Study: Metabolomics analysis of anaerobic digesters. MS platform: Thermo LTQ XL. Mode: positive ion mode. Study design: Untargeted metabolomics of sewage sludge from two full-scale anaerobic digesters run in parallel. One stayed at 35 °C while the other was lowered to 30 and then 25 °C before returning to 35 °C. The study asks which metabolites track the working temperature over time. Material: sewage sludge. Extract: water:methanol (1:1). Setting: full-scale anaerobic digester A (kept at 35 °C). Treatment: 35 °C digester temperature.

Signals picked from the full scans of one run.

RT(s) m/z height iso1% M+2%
496 253.085 2.1e4 - -
496 466.218 8.6e3 - -
497 325.073 2.2e4 - -
497 286.127 1.6e4 - -
497 281.149 8.6e3 - -
498 409.259 3.9e4 - -
498 81.987 1.4e4 - -
499 445.287 1.1e5 41 -
499 192.141 6.6e4 - -
499 455.753 4.3e4 43 -
499 309.180 2.3e4 - -
499 316.223 2.1e4 - -
499 164.079 1.8e4 - -
499 643.450 1.6e4 - -
499 263.142 1.5e4 - -
499 100.111 8.2e3 - -
500 164.103 3.9e4 - -
500 449.216 2.2e4 - -
500 370.997 1.7e4 - -
500 345.170 1.5e4 - -
500 164.096 1.1e4 - -
501 422.266 2.2e4 - -
501 249.126 1.1e4 - -
502 79.989 2.4e5 - -
502 333.042 1.6e5 - -
502 164.107 1.2e5 - -
502 286.108 4.8e4 - -
502 151.096 1.1e4 - -
502 306.264 9.1e3 - -
503 202.180 5.5e4 - -
503 286.121 3.9e4 - -
503 178.125 3.6e4 - -
503 614.428 2.3e4 - -
503 444.280 2.2e4 - -
503 146.099 1.8e4 - -
504 164.106 1.3e5 - -
504 467.300 1.0e5 34 -
504 266.157 2.4e4 - -
504 469.778 1.3e4 - -
504 458.298 9.3e3 - -
504 585.908 9.2e3 - -
504 263.178 8.8e3 - -
504 166.106 2.2e5 - -
504 118.086 5.9e4 - -
504 431.774 2.7e4 - -
504 237.123 2.3e4 - -
504 164.079 2.2e4 - -
504 335.037 2.0e4 - -
504 330.238 1.9e4 - -
504 441.737 1.8e4 - -
504 326.067 1.7e4 - -
504 334.045 1.2e4 - -
505 350.068 5.4e4 - -
505 614.930 1.3e4 - -
505 346.233 1.2e4 - -
505 286.097 1.1e4 - -
506 101.071 3.6e5 - -
506 477.765 3.0e4 65 -
506 585.407 1.7e4 - -
506 458.786 1.1e4 - -
506 243.287 8.8e3 - -
507 553.208 9.1e3 - -
507 607.421 9.0e3 - -
507 222.152 8.4e3 - -
508 64.015 2.0e5 - -
508 254.157 1.6e4 - -
508 114.091 1.5e4 - -
508 98.975 1.1e4 - -
508 649.414 1.0e4 - -
508 493.822 1.0e4 - -
508 305.087 9.1e3 - -
509 431.272 4.7e4 - -
509 499.778 3.5e4 - -
509 325.072 3.3e4 - -
509 326.067 2.0e4 - -
509 107.055 9.9e3 - -
509 401.275 9.8e3 - -
509 346.163 9.8e3 - -
509 286.044 8.4e3 - -
509 556.888 8.4e3 - -
510 79.989 3.1e5 - -
510 101.071 2.5e5 - -
510 74.096 2.2e5 3 -
510 286.108 4.0e4 - -
510 235.074 3.8e4 - -
510 205.097 3.4e4 23 -
510 330.263 2.5e4 - -
510 286.127 1.3e4 - -
510 510.242 1.3e4 - -
511 231.170 1.8e5 14 -
511 489.313 1.0e5 48 -
512 286.098 1.5e4 - -
512 578.400 1.2e4 - -
512 453.285 4.9e4 47 -
513 325.072 2.5e4 - -
513 500.280 2.3e4 - -
513 527.365 1.6e4 - -
513 571.219 9.6e3 - -
514 268.097 5.5e4 - -
514 475.298 4.8e4 - -
514 507.776 2.0e4 - -
514 609.175 1.8e4 - -
514 512.330 1.5e4 - -
514 164.095 1.3e4 - -
514 486.264 1.1e4 - -
514 391.284 9.8e3 - -
514 126.127 9.3e3 - -
515 79.989 3.1e5 - -
515 166.086 2.4e5 7 -
515 463.750 1.9e4 - -
516 314.280 1.6e4 - -
517 288.117 2.6e4 - -
517 485.763 2.2e4 - -
517 242.087 2.1e4 - -
517 146.099 1.4e4 - -
517 554.269 1.3e4 - -
517 60.057 1.2e4 - -
517 269.102 1.2e4 - -
517 534.391 1.1e4 - -
517 532.256 9.8e3 - -
517 83.060 9.1e3 - -
518 521.791 4.0e4 42 -
518 268.098 3.3e4 - -
518 97.076 8.9e3 - -
519 511.326 8.9e4 54 -
519 475.799 2.2e4 42 -
519 81.987 1.8e4 - -
519 466.292 1.4e4 - -
519 345.170 1.1e4 - -
519 229.154 9.2e3 - -
519 306.264 9.2e3 - -
519 346.163 8.7e3 - -
520 200.023 2.6e5 - -
520 488.305 2.0e4 43 -
520 309.098 1.3e4 - -
520 164.102 1.3e4 - -
520 533.339 7.4e4 17 -
520 302.207 2.9e4 - -
520 543.804 2.9e4 32 -
520 326.066 2.0e4 - -
520 556.356 1.6e4 - -
520 303.031 1.0e4 - -
521 497.311 4.0e4 66 -
521 510.318 1.8e4 40 -
521 109.076 1.7e4 - -
522 364.284 8.7e3 - -
523 268.103 4.1e4 - -
523 330.042 2.7e4 - -
523 332.218 1.8e4 - -
523 498.771 9.2e3 - -
524 533.841 4.2e4 - -
524 498.314 1.7e4 - -
524 143.048 1.7e4 - -
524 544.306 1.2e4 - -
524 530.290 1.2e4 - -
524 182.031 1.0e4 - -
524 123.094 8.5e3 - -
526 79.989 3.6e5 2 -
526 555.352 5.6e4 - -
528 132.101 3.3e5 - -
528 126.021 5.2e4 - -
528 565.818 3.3e4 52 -
528 316.223 3.0e4 - -
528 318.202 1.5e4 - -
528 508.277 1.0e4 - -
529 64.015 2.6e5 - -
529 555.854 4.1e4 - -
529 146.093 1.5e4 - -
529 576.283 1.1e4 - -
529 112.087 8.2e3 - -
529 578.369 1.9e4 - -
529 130.097 1.5e4 - -
529 81.988 1.3e4 - -
529 573.815 1.2e4 - -
529 499.385 1.1e4 - -
529 222.152 1.1e4 - -
529 81.044 8.4e3 - -
530 286.107 4.4e4 - -
530 104.992 1.6e4 - -
530 288.121 1.0e4 - -
530 590.308 8.5e3 - -
531 130.159 3.7e5 - -
531 86.096 3.8e4 - -
531 118.086 2.6e4 - -
531 288.117 2.5e4 - -
531 541.839 2.3e4 - -
531 309.098 1.5e4 - -
532 519.324 4.4e4 45 -
532 114.091 2.0e4 - -
532 143.048 1.2e4 - -
532 117.113 1.0e4 - -
533 171.149 6.3e4 - -
533 577.366 6.1e4 - -
533 153.032 2.0e4 - -
533 551.802 1.8e4 - -
533 320.058 9.9e3 - -
534 60.044 2.9e5 - -
534 268.097 4.8e4 31 -
534 217.154 3.3e4 - -
534 529.789 1.9e4 - -
535 74.096 2.6e5 3 -
535 326.066 3.0e4 - -
535 166.114 1.3e4 - -
535 195.043 9.9e3 - -
535 391.284 8.5e3 - -
536 541.337 3.8e4 - -
537 577.867 3.6e4 - -
537 587.830 3.3e4 66 -
537 359.229 1.5e4 - -
537 124.086 1.4e4 - -
537 59.062 1.2e4 - -
537 576.358 1.1e4 - -
537 598.295 1.1e4 113 -
537 60.055 3.8e4 - -
537 325.072 3.7e4 - -
537 120.966 3.4e4 - -
537 207.159 2.0e4 - -
537 373.244 1.8e4 - -
537 144.982 1.7e4 - -
537 554.344 1.7e4 - -
537 574.317 1.1e4 - -
537 200.996 1.1e4 - -
537 553.208 1.0e4 - -
537 287.121 1.0e4 - -
538 164.114 3.6e4 - -
538 288.116 2.5e4 - -
538 305.087 1.2e4 - -
539 563.350 3.9e4 47 -
539 286.096 1.5e4 - -
539 596.330 1.2e4 - -
539 455.348 8.3e3 - -
540 64.015 3.5e5 - -
540 599.379 5.8e4 55 -
540 164.106 4.0e4 - -
540 267.172 8.7e3 - -
542 609.844 3.0e4 58 -
542 612.321 1.8e4 - -
542 654.372 1.7e4 - -
542 606.292 1.1e4 - -
542 60.349 8.3e3 - -
543 158.012 2.4e4 - -
543 595.828 2.4e4 - -
543 286.098 1.8e4 - -
543 585.864 1.8e4 - -
543 622.396 1.5e4 - -
543 598.371 8.2e3 - -
544 573.814 1.7e4 - -
545 164.118 1.6e4 - -
545 656.347 1.2e4 - -
545 621.392 5.0e4 - -
545 146.094 1.9e4 - -
545 620.308 1.6e4 - -
545 124.087 1.2e4 - -
546 123.091 2.3e5 - -
546 233.149 5.7e4 - -
546 631.857 3.6e4 42 -
546 288.191 9.9e3 - -
547 165.109 1.7e5 - -
547 607.376 3.0e4 - -
547 701.491 2.2e4 - -
547 139.050 1.6e4 - -
548 60.044 2.9e5 - -
548 181.028 1.5e5 - -
548 178.125 3.9e4 - -
548 621.894 3.7e4 - -
548 117.113 2.0e4 - -
548 269.102 1.3e4 - -
548 193.142 1.1e4 - -
548 664.838 9.6e3 - -
548 270.094 8.4e3 - -
549 64.015 3.7e5 - -
549 140.001 1.3e5 - -
549 158.996 6.0e4 - -
549 182.081 3.6e4 - -
549 585.363 3.3e4 - -
549 81.987 2.5e4 - -
549 104.992 2.4e4 - -
549 634.334 1.2e4 - -
549 642.323 1.2e4 - -
550 325.073 4.3e4 - -
550 199.001 1.9e4 - -
550 289.112 1.6e4 - -
550 60.057 1.5e4 - -
550 294.895 1.2e4 - -
550 165.050 1.1e4 - -
551 150.058 3.1e4 - -
551 162.148 2.6e4 - -
551 297.965 2.6e4 - -
551 653.871 2.0e4 - -
551 242.088 1.3e4 - -
552 643.405 3.4e4 44 -
552 617.841 2.0e4 - -
552 316.960 9.2e3 - -
553 286.104 3.0e4 - -
553 309.098 2.0e4 - -
553 639.855 1.6e4 - -
553 687.933 1.0e4 - -
553 306.263 9.1e3 - -
553 105.042 9.0e3 - -
553 104.107 8.4e3 - -
554 153.090 2.0e4 - -
554 140.001 1.4e5 - -
554 643.907 2.5e4 61 -
554 275.110 1.6e4 - -
554 240.999 1.5e4 - -
554 86.096 1.2e4 - -
554 348.052 1.1e4 - -
554 291.083 1.1e4 - -
554 278.955 1.0e4 - -
554 75.099 9.5e3 - -
554 286.137 9.1e3 - -
555 64.015 3.2e5 - -
555 59.061 2.4e4 - -
555 607.878 1.7e4 - -
555 335.110 1.5e4 - -
555 232.018 1.3e4 - -
556 203.139 6.6e4 - -
556 319.136 2.1e4 - -
556 629.390 2.1e4 - -
556 664.335 1.5e4 - -
556 297.991 1.4e4 - -
556 268.083 9.2e3 - -
557 88.075 2.0e5 - -
557 256.939 9.2e4 - -
557 665.419 2.9e4 89 -
557 354.907 1.3e4 - -
558 120.966 5.3e4 - -
558 675.884 1.9e4 - -
558 101.071 1.7e4 - -
558 286.044 1.3e4 - -
558 269.097 1.2e4 - -
558 640.356 1.2e4 - -
558 256.964 1.2e4 - -
558 223.107 1.0e4 - -
558 236.945 1.0e4 - -
558 139.991 9.7e3 - -
559 255.939 1.6e4 - -
559 204.015 1.1e4 - -
559 98.975 9.5e3 - -
559 193.144 8.4e3 - -
560 74.096 3.2e5 - -
560 286.105 5.5e4 - -
560 219.133 1.6e4 - -
560 708.362 1.1e4 - -
560 553.206 1.0e4 - -
560 458.636 8.8e3 - -
561 237.944 4.6e4 - -
561 384.082 2.9e4 - -
561 201.026 2.9e4 - -
561 117.113 2.6e4 - -
561 651.403 2.1e4 52 -
561 629.892 2.0e4 - -
561 330.042 1.6e4 - -
561 687.933 1.5e4 - -
561 247.166 1.3e4 - -
562 192.141 1.1e5 - -
562 168.122 8.9e3 - -
562 165.109 1.3e5 - -
562 268.097 4.1e4 - -
562 180.978 4.0e4 - -
562 104.992 2.2e4 - -
562 678.361 8.7e3 - -
563 140.001 1.4e5 - -
563 179.048 7.5e4 - -
563 81.987 2.4e4 - -
563 286.097 1.9e4 - -
563 379.136 1.8e4 - -
563 676.385 1.7e4 - -
563 222.005 1.4e4 - -
563 278.921 1.4e4 - -
563 99.091 1.3e4 - -
563 217.004 1.3e4 - -
563 164.098 8.2e3 - -
564 287.036 1.0e5 10 10
564 326.067 4.4e4 - -
564 363.162 1.6e4 - -
564 260.044 1.6e4 - -
564 286.089 1.4e4 - -
564 112.895 1.2e4 - -
564 382.028 1.1e4 - -
565 60.044 2.7e5 - -
565 170.128 7.2e4 - -
565 304.063 3.5e4 - -
565 324.061 1.1e4 - -
565 246.144 1.0e4 - -
565 294.929 1.0e4 - -
565 241.049 1.0e4 - -
566 219.017 6.9e4 - -
566 345.170 2.9e4 - -
566 324.992 2.8e4 - -
566 196.918 2.5e4 - -
566 661.868 1.8e4 - -
566 114.091 1.6e4 - -
566 278.955 1.3e4 - -
566 493.650 9.4e3 - -
566 309.018 9.0e3 - -
566 290.106 8.7e3 - -
567 64.015 3.6e5 - -
567 325.073 6.7e4 - -
567 196.952 5.7e4 - -
